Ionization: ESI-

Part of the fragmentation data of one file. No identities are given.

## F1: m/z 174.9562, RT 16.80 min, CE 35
# M/Z|RelativeIntensity
130.905|100
146.958|3
147.005|2

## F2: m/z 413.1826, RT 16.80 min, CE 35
# M/Z|RelativeIntensity
345.099|100
346.074|17

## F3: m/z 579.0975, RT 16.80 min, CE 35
# M/Z|RelativeIntensity
187.006|6
294.974|12
357.032|15
390.772|5
403.068|55
404.071|7
459.151|23
473.042|16
481.132|100
482.135|15
510.760|9
510.825|9
511.762|6
512.061|5
533.065|91
534.011|6
534.065|9
549.232|9

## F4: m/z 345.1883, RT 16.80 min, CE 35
# M/Z|RelativeIntensity
113.035|22
129.032|7
157.030|12
175.042|5
193.054|3
211.154|2
269.165|4
283.182|14
285.161|20
327.176|100
328.179|12

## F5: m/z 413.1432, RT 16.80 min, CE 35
# M/Z|RelativeIntensity
193.035|2
345.155|100
346.158|15

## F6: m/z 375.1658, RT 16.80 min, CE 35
# M/Z|RelativeIntensity
113.036|83
114.039|3
155.123|28
175.042|100
176.046|4
193.055|32
199.117|82
199.153|5
200.121|6
228.020|3
239.926|4
289.176|6
295.158|6
306.948|2
307.886|9
308.039|4
330.989|5
347.917|2

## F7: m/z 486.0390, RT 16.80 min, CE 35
# M/Z|RelativeIntensity
161.917|3
187.007|4
189.912|4
219.923|5
227.936|3
234.910|3
263.913|5
345.155|2
370.027|2
424.038|4
426.016|3
427.024|13
427.996|5
441.114|4
448.066|2
450.062|100
451.065|18

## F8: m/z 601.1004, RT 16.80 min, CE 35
# M/Z|RelativeIntensity
187.007|75
254.856|10
269.010|28
282.989|10
323.020|21
343.010|21
385.021|100
386.024|8
390.909|11
391.103|11
412.968|11
425.068|8
520.810|23
521.025|68
522.028|14
532.760|7
532.843|17
532.918|21

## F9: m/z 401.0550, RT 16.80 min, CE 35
# M/Z|RelativeIntensity
193.055|2
203.022|36
204.026|2
225.006|49
226.010|3
321.090|100
322.094|13
339.048|2
341.028|4
383.042|4

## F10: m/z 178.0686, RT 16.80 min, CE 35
# M/Z|RelativeIntensity
133.992|100
133.996|41
135.081|2

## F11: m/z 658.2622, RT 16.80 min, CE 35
# M/Z|RelativeIntensity
187.006|3
260.873|18
307.166|3
350.087|100
351.091|11
436.905|4
448.888|6
538.934|6

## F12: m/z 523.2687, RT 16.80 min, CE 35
# M/Z|RelativeIntensity
175.043|5
193.055|100
194.059|4
345.190|3
347.148|4

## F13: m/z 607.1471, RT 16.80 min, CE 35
# M/Z|RelativeIntensity
187.007|89
188.010|4
260.873|10
269.010|21
282.989|7
323.020|18
343.010|15
385.020|100
386.024|8
396.787|8
397.003|24
397.150|21
398.006|3
398.153|2
431.114|36
432.117|5
538.934|5
571.116|2

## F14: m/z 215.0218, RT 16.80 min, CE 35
# M/Z|RelativeIntensity
125.884|6
135.057|100
136.061|6

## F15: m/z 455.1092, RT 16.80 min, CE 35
# M/Z|RelativeIntensity
170.982|10
175.024|22
187.007|14
190.972|6
193.035|5
232.874|7
232.983|58
245.048|11
279.076|18
279.123|9
280.973|5
331.091|6
387.166|6
387.202|16
397.150|100
398.153|16
410.059|5
411.177|6

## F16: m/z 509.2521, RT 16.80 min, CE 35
# M/Z|RelativeIntensity
175.043|3
193.055|8
333.203|100
334.207|18
372.938|4
440.931|8
441.219|3
450.220|3

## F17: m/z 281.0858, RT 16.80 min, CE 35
# M/Z|RelativeIntensity
106.990|3
124.018|100
217.118|2
237.886|4
253.061|2

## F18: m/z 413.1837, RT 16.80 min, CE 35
# M/Z|RelativeIntensity
345.189|100
346.193|16

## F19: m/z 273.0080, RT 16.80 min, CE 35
# M/Z|RelativeIntensity
179.836|3
193.046|100
193.057|52
194.050|8
194.061|3
229.012|4
229.026|2

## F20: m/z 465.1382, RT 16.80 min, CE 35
# M/Z|RelativeIntensity
175.024|5
289.105|5
397.150|100
398.153|15
419.132|10

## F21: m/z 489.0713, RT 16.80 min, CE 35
# M/Z|RelativeIntensity
187.006|7
227.936|14
294.848|5
313.108|31
313.165|5
368.788|10
390.774|10
391.103|9
400.024|5
400.082|11
409.738|11
416.783|12
420.838|10
421.841|19
444.014|100
445.079|6
446.030|16
452.052|6

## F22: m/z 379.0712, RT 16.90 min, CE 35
# M/Z|RelativeIntensity
203.018|100
299.060|10

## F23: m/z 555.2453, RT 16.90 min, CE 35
# M/Z|RelativeIntensity
187.007|32
331.191|3
344.993|3
349.202|13
412.760|7
437.218|4
479.228|6
495.223|32
496.226|6
507.223|10
509.067|8
509.238|5
519.223|2
525.233|100
526.237|20
527.249|3
537.233|97
538.237|20

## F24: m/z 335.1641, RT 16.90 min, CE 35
# M/Z|RelativeIntensity
113.032|73
131.044|8
159.115|55
175.039|100
193.051|76
215.020|21
248.093|12
253.130|29
254.133|16
255.135|11
267.061|10
271.073|15
271.178|7
277.153|36
289.910|12
297.069|14
317.165|11
318.126|7

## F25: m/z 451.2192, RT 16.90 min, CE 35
# M/Z|RelativeIntensity
157.123|7
175.024|8
193.035|6
209.045|6
212.002|9
257.175|27
275.186|100
276.189|11
331.952|14
335.058|8
383.051|7
383.135|14
389.069|30
389.218|11
390.073|7
391.049|6
405.116|8
433.207|28

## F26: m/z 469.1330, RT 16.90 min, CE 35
# M/Z|RelativeIntensity
133.013|5
153.016|4
154.996|61
193.035|63
215.017|100
216.020|3
261.022|83
293.138|4
378.888|3
388.973|6
401.015|43
401.145|21
401.181|38
401.881|3
402.020|5
402.185|5
423.126|12
423.164|5

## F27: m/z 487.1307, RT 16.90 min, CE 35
# M/Z|RelativeIntensity
155.007|6
215.034|11
311.174|4
386.156|2
408.140|100
409.144|17
419.228|3
425.215|5
427.233|3
429.166|38
429.247|3
430.169|8
441.145|15
442.151|3
444.121|15
445.125|3
451.150|9

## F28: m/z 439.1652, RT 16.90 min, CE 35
# M/Z|RelativeIntensity
135.057|54
136.060|4
153.105|14
175.040|100
193.053|17
219.159|6
263.080|6
263.116|88
263.153|64
264.120|10
264.156|8
311.105|62
312.109|10
371.168|7
371.935|11
381.152|5
393.088|5
421.152|9

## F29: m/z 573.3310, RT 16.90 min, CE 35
# M/Z|RelativeIntensity
471.281|4
471.322|4
515.246|100
516.133|22

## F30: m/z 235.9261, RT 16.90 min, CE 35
# M/Z|RelativeIntensity
101.939|100
107.048|3
116.926|22
146.928|10
155.014|4
191.067|4
192.955|3
193.082|4
195.109|3
209.008|26
209.020|14
218.862|5

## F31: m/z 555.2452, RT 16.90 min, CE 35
# M/Z|RelativeIntensity
187.007|18
331.191|5
349.201|13
377.196|3
407.207|4
412.759|3
437.217|5
495.223|32
496.226|6
507.223|8
517.965|5
518.967|4
519.223|4
519.962|3
525.233|100
526.237|21
537.233|90
538.236|17

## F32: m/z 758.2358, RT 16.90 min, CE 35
# M/Z|RelativeIntensity
565.127|2
582.130|4
653.179|7
670.182|9
679.239|100
680.243|21
714.206|3
715.216|33
716.220|5

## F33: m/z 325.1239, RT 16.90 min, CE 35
# M/Z|RelativeIntensity
85.037|3
95.023|10
99.018|2
103.013|2
113.035|100
114.039|4
149.075|5
157.029|2
175.041|47
307.111|4

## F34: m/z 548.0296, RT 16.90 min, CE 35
# M/Z|RelativeIntensity
187.007|7
209.892|16
224.879|6
251.903|13
263.902|5
283.893|10
325.903|12
414.007|60
415.010|12
450.061|20
451.065|4
468.931|5
481.132|6
488.007|100
489.012|20
503.051|5
512.064|5
530.018|9

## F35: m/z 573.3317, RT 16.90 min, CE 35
# M/Z|RelativeIntensity
471.290|14
472.294|2
515.320|100
516.324|16

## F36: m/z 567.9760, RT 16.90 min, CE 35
# M/Z|RelativeIntensity
448.025|100
448.888|2
449.028|15
500.742|3

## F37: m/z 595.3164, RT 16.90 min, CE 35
# M/Z|RelativeIntensity
185.063|97
189.097|19
229.094|51
233.128|34
255.112|17
273.124|34
277.158|48
299.142|12
317.154|51
321.188|47
343.172|13
365.218|43
405.214|13
409.249|61
453.279|84
471.291|29
497.309|95
595.315|100

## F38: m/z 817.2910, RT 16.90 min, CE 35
# M/Z|RelativeIntensity
373.038|10
391.137|5
397.002|3
397.150|74
398.153|9
419.131|12
533.163|7
553.152|9
595.163|100
596.167|15
607.146|2
641.257|29
642.261|6

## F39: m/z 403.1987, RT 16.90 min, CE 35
# M/Z|RelativeIntensity
113.035|7
157.029|7
165.144|5
175.041|23
193.053|22
205.016|10
226.999|7
227.150|80
228.153|8
321.089|34
323.094|17
341.192|21
345.188|35
346.191|6
359.204|45
360.208|6
385.186|100
386.190|15

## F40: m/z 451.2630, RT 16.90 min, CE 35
# M/Z|RelativeIntensity
157.140|7
175.043|6
193.055|5
257.202|25
258.206|3
275.050|3
275.120|8
275.214|100
276.218|11
304.945|4
383.090|5
383.172|8
389.256|8
391.237|3
405.156|5
407.269|4
433.250|28
434.254|4

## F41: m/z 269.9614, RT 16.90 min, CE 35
# M/Z|RelativeIntensity
191.035|3
203.128|4
212.002|100
213.006|8
243.055|5

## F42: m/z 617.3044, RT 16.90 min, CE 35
# M/Z|RelativeIntensity
515.270|15
516.274|3
559.297|100
560.300|20

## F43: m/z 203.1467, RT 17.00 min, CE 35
# M/Z|RelativeIntensity
79.963|4
80.971|2
123.055|13
185.134|100
186.138|7

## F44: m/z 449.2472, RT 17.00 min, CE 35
# M/Z|RelativeIntensity
155.088|4
175.043|11
193.055|5
237.174|5
255.186|7
273.034|4
273.104|12
273.199|100
274.202|12
299.919|5
377.000|4
381.154|46
382.159|9
385.226|6
387.240|10
413.094|6
431.234|49
432.238|6

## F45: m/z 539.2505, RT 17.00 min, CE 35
# M/Z|RelativeIntensity
187.007|32
270.828|3
322.921|4
335.222|4
363.217|5
364.179|3
396.787|27
397.002|8
421.223|22
422.226|3
444.014|17
470.871|13
471.184|5
477.250|4
479.228|13
479.965|11
521.239|100
522.241|19

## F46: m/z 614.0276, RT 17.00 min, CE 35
# M/Z|RelativeIntensity
212.002|3
379.034|4
401.015|100
402.019|11
480.972|5
534.068|8

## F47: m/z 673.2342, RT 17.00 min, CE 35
# M/Z|RelativeIntensity
325.120|100
326.124|10
347.104|4
497.186|23
498.189|4

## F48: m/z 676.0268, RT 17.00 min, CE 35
# M/Z|RelativeIntensity
212.018|6
266.973|2
267.980|22
330.940|7
331.948|8
447.031|3
461.989|13
462.997|100
464.000|13

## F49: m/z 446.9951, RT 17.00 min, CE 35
# M/Z|RelativeIntensity
212.032|100
212.873|2
212.998|2

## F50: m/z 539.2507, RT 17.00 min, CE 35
# M/Z|RelativeIntensity
187.007|21
214.924|12
330.028|4
363.049|5
363.217|3
396.787|16
397.003|4
421.223|21
422.226|3
441.114|9
470.871|11
471.185|8
477.249|5
479.060|21
479.229|11
519.075|4
521.239|100
522.242|18

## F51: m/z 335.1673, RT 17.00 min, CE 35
# M/Z|RelativeIntensity
95.023|4
113.035|71
114.039|3
131.048|4
159.118|100
160.122|6
161.040|5
175.042|72
179.052|7
193.054|81
194.057|3
227.055|4
253.133|8
254.136|3
267.064|6
289.913|5
291.129|4
307.926|4

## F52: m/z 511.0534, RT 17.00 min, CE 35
# M/Z|RelativeIntensity
175.024|11
178.963|14
192.942|10
232.973|28
252.963|18
294.974|100
322.921|57
325.903|6
335.021|28
340.931|19
390.770|7
391.103|52
392.107|8
402.878|26
412.968|13
444.071|7
476.090|7
493.042|7

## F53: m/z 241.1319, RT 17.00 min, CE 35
# M/Z|RelativeIntensity
83.059|5
95.060|4
101.035|7
129.069|6
135.131|6
153.918|7
161.113|4
162.072|13
179.125|100
180.129|11
194.023|5
196.038|10
197.138|69
197.912|7
198.141|8
223.119|88
224.123|10
241.132|23

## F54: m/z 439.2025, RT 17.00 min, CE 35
# M/Z|RelativeIntensity
153.105|29
153.109|12
154.109|3
175.040|12
175.044|4
193.052|4
201.148|2
219.158|8
219.162|3
263.122|2
263.155|100
264.157|11

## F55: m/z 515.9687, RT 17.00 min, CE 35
# M/Z|RelativeIntensity
187.007|7
196.886|2
219.923|2
299.889|8
305.797|7
306.956|17
396.787|14
397.003|32
420.977|5
447.222|5
447.781|3
448.867|2
469.138|2
479.991|100
480.994|18
481.069|2

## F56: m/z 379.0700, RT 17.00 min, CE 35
# M/Z|RelativeIntensity
123.057|2
203.021|100
204.025|5
255.006|4
299.106|9

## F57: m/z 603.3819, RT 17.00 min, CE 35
# M/Z|RelativeIntensity
193.129|18
237.160|62
281.190|39
325.220|39
369.250|12
383.230|13
409.248|11
413.280|21
427.261|15
453.278|14
471.290|20
497.309|19
501.341|14
515.321|56
541.339|26
559.351|100
560.355|14
603.381|21

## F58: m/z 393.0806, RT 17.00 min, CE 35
# M/Z|RelativeIntensity
175.024|2
325.092|100
326.096|11

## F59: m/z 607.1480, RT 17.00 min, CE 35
# M/Z|RelativeIntensity
187.007|99
252.937|10
260.873|27
269.010|24
282.990|9
323.020|23
343.010|24
385.021|100
396.787|26
397.003|23
397.150|33
431.115|21
526.827|8
538.718|10
538.935|17
539.249|62
540.254|12
561.231|25

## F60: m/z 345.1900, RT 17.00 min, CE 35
# M/Z|RelativeIntensity
113.037|13
131.049|6
157.031|2
163.042|2
173.118|3
175.043|6
183.121|2
193.055|100
194.059|4
217.113|17
277.095|3
327.178|7
